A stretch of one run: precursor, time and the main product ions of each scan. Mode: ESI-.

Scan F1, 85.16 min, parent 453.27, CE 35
mz,intensity
391.44,21
407.40,999
435.00,72

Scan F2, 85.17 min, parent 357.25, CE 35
mz,intensity
215.24,24
227.26,27
229.25,50
243.17,40
257.20,37
269.27,31
271.25,45
285.24,63
297.26,32
299.15,35
313.46,33
323.32,194
339.28,999
341.26,158

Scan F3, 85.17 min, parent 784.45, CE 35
mz,intensity
454.28,999
455.30,421
684.26,47
740.68,36
749.38,239
750.07,59
767.04,82
769.50,70
784.48,23

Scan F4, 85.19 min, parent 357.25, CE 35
mz,intensity
186.95,23
229.14,28
243.20,27
255.24,25
257.33,40
271.30,33
273.29,24
285.08,68
297.38,25
299.33,55
313.36,24
323.28,147
339.30,999
341.41,83

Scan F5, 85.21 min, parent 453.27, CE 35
mz,intensity
407.37,999
435.17,74

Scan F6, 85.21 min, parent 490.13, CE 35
mz,intensity
444.24,36
454.25,999
471.52,23
472.79,71

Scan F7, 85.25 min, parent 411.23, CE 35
mz,intensity
150.84,26
164.57,23
263.31,34
273.15,81
281.10,66
311.02,26
313.12,44
316.09,32
317.43,37
321.53,111
339.28,999
341.02,27
342.79,24
345.07,32
349.23,41
352.95,45
357.42,575
366.51,22
367.22,134
368.81,35
372.37,34
375.09,124
375.94,49
383.67,47
392.41,330
393.29,342
393.96,52
395.48,177
397.11,22
402.54,137

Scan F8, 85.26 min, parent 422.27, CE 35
mz,intensity
150.90,43
158.12,34
168.83,71
256.68,45
284.20,46
290.36,28
324.50,130
325.95,196
326.57,234
332.35,117
340.29,340
342.41,100
344.28,48
354.09,100
358.28,999
360.78,29
365.91,44
375.95,659
376.78,100
379.13,97
380.10,28
384.36,66
386.26,280
392.12,34
404.45,307
407.18,44

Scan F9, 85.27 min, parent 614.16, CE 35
mz,intensity
282.88,108
331.69,96
342.13,107
365.17,170
416.79,142
475.33,119
482.39,273
484.15,60
501.42,134
534.83,182
546.48,167
559.52,187
567.44,502
568.35,203
569.28,237
575.46,50
577.22,138
578.14,358
579.47,585
591.05,224
596.11,999
596.88,403
604.79,350

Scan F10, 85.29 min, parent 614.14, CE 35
mz,intensity
391.27,266
431.30,237
484.05,527
486.01,120
518.31,170
540.09,196
546.26,615
549.61,359
550.74,74
559.57,480
567.52,152
568.40,435
570.00,816
576.48,45
578.56,635
595.31,171
596.32,999
605.76,322

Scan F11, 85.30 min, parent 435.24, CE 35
mz,intensity
157.14,134
171.07,266
183.06,120
191.08,145
259.14,186
269.99,111
274.24,71
293.99,76
317.12,151
321.13,105
327.20,410
331.59,71
345.36,88
359.21,202
371.37,101
373.40,114
374.49,271
375.22,49
386.78,456
389.17,691
390.98,159
391.59,47
392.83,67
395.14,105
398.06,57
405.84,121
409.01,73
415.47,161
416.68,808
417.51,999
418.48,400
419.31,513
420.47,371
426.22,80
433.22,232
434.90,258

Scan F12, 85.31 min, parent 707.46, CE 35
mz,intensity
277.28,743
279.33,999
305.12,57
427.53,63
445.23,35
447.44,166
481.06,64
579.71,29
623.09,45
626.60,38
628.85,40
643.37,25
650.97,30
655.86,305
660.90,345
668.64,34
671.29,28
686.82,29
689.00,54
690.48,76
697.98,178
707.73,113

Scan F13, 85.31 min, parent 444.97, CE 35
mz,intensity
325.53,25
336.42,20
373.05,23
381.16,999
388.48,79
389.43,31
398.09,65
399.04,93
400.38,28
406.41,38
413.43,23
426.32,36
427.13,99
435.99,50

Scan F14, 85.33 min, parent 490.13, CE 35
mz,intensity
443.31,27
444.45,29
454.22,999

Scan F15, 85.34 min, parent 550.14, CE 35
mz,intensity
201.90,157
219.81,674
454.31,999
459.88,21
488.12,27
491.48,24
496.49,23
503.34,21
506.26,23
512.51,30
514.38,294
532.53,91
533.25,27
534.85,43
541.13,48
544.90,24

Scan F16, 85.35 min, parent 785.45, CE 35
mz,intensity
440.39,27
454.21,999
455.26,639
601.14,38
699.81,28
738.72,42
748.52,122
749.68,218
766.96,27
767.83,28
771.37,21
776.36,40
777.14,24

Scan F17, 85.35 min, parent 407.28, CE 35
mz,intensity
310.97,25
343.35,102
361.22,41
389.36,999

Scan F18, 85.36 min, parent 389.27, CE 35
mz,intensity
327.18,22
343.27,74
344.88,31
353.34,25
371.33,999
372.32,173
373.37,141

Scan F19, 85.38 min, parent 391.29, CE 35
mz,intensity
288.71,23
300.90,33
316.83,22
327.41,158
337.31,68
344.60,32
345.24,999
347.16,68
349.16,37
373.19,443
374.33,64
375.45,29

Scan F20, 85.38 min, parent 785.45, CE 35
mz,intensity
439.24,48
454.19,999
455.22,538
715.42,39
719.53,49
727.24,28
748.62,24
749.56,169
767.95,75
781.33,20

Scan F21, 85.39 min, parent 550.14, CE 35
mz,intensity
201.83,143
217.85,48
219.97,456
284.43,32
454.25,999
460.38,24
465.05,29
496.49,49
503.76,36
504.89,50
505.57,56
511.38,21
514.23,344
522.17,35
531.34,29
532.53,153
533.49,38
535.45,35
542.08,32

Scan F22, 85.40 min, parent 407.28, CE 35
mz,intensity
311.02,25
329.41,27
343.32,86
361.09,29
389.35,999

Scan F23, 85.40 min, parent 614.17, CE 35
mz,intensity
281.13,130
299.21,63
312.02,342
353.56,71
493.52,441
522.45,306
530.02,490
530.82,224
546.20,398
549.52,181
553.34,923
567.65,148
568.26,517
570.00,314
576.60,331
578.07,245
595.83,999
596.63,509
604.94,506
605.97,551

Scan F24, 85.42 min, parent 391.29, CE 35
mz,intensity
317.04,31
327.40,141
337.08,55
345.20,999
347.40,119
363.40,28
371.16,24
373.22,360

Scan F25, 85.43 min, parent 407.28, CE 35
mz,intensity
311.00,28
329.19,23
343.39,90
361.16,36
389.36,999

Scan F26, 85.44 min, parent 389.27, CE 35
mz,intensity
158.91,47
213.28,38
325.54,23
343.29,68
353.41,23
371.33,999
372.40,233
373.38,97

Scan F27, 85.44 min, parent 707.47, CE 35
mz,intensity
269.14,70
277.43,999
279.29,821
410.58,53
413.88,24
427.44,59
445.38,149
447.53,236
454.85,61
509.16,34
527.93,39
567.35,45
586.39,47
630.57,32
660.81,70
661.83,46
663.67,96
664.44,43
669.80,43
670.96,92
673.67,53
685.84,30
688.34,93
689.25,409
690.29,136
692.12,124
703.21,25
707.33,94

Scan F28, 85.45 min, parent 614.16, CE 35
mz,intensity
213.37,161
263.57,105
273.10,47
313.16,87
329.15,113
373.78,99
420.24,51
431.33,74
445.31,232
453.12,232
457.65,44
472.16,111
519.63,147
520.40,94
537.51,429
541.89,185
550.23,476
553.10,999
568.31,560
571.32,192
575.07,132
578.50,228
587.11,111
589.12,50
591.65,284
592.99,366
595.04,80
595.65,712
596.31,857

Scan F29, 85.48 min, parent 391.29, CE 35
mz,intensity
307.34,21
323.40,24
327.23,230
332.33,29
337.30,96
345.21,999
347.37,21
355.23,27
373.30,593
375.48,50

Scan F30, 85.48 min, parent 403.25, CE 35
mz,intensity
145.04,39
149.08,118
169.10,34
275.08,24
289.37,27
299.54,77
309.39,41
313.07,31
317.03,24
323.33,58
331.33,135
339.21,755
349.26,26
356.76,390
357.37,999
358.01,30
359.15,102
366.65,45
375.06,40
380.65,50
385.13,545
386.08,42
387.43,698
395.24,57
397.23,32
401.13,113
402.93,22

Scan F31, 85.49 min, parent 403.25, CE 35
mz,intensity
211.13,23
264.36,85
321.07,46
333.99,23
341.38,688
348.93,77
359.18,998
360.14,38
361.25,117
369.10,79
370.08,65
385.09,75
387.47,999
389.37,165

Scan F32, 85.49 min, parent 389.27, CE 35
mz,intensity
229.26,20
343.16,65
353.28,22
355.40,35
371.31,999
372.28,143
373.32,143

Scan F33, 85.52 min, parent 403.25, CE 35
mz,intensity
153.12,43
302.06,22
313.35,48
325.49,33
339.23,374
352.78,31
357.11,999
358.10,31
359.94,25
365.16,64
366.84,38
367.81,40
369.49,25
377.14,42
381.81,36
384.78,96
385.40,472
386.07,106
387.40,344
394.90,64

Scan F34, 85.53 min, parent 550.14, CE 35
mz,intensity
198.87,29
201.85,126
205.46,76
219.80,907
229.35,25
289.02,103
297.01,22
316.22,36
363.33,32
397.96,53
405.30,47
407.30,41
452.38,37
454.31,999
460.46,25
473.50,77
478.40,26
482.48,81
487.92,112
503.99,109
505.22,41
505.87,37
506.52,45
511.22,50
512.08,30
513.15,38
514.34,427
523.00,46
532.24,234
533.00,127
549.94,29

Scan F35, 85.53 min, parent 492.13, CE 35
mz,intensity
335.17,22
403.49,36
417.40,34
445.46,89
448.43,29
454.21,469
455.34,168
456.27,999
473.13,36
474.21,134

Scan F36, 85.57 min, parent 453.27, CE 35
mz,intensity
407.36,999
435.18,58

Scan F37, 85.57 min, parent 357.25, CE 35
mz,intensity
185.19,23
187.05,22
201.03,30
215.14,42
229.07,23
243.17,29
257.28,31
285.14,61
297.40,27
299.37,31
313.13,30
315.37,44
323.21,156
339.25,999
341.28,129

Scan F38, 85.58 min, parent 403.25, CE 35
mz,intensity
150.80,20
171.02,20
187.21,64
241.15,55
257.07,21
313.39,61
323.64,30
335.22,35
339.32,551
357.20,658
359.31,89
364.67,41
365.94,28
366.90,59
367.54,74
369.45,56
374.96,86
385.30,999
386.11,48
387.37,765
395.18,31
397.26,61
398.15,23
403.15,60

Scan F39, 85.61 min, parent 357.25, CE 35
mz,intensity
229.11,32
243.13,39
257.23,39
271.27,38
285.38,75
299.38,39
313.38,31
315.25,31
323.30,120
339.29,999
341.37,111

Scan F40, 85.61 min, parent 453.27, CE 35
mz,intensity
407.40,999
435.24,51

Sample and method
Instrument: LTQ-FT (Thermo Fisher Scientific)
This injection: blank or medium control
Title: LC-MS analysis of parsley
Accession: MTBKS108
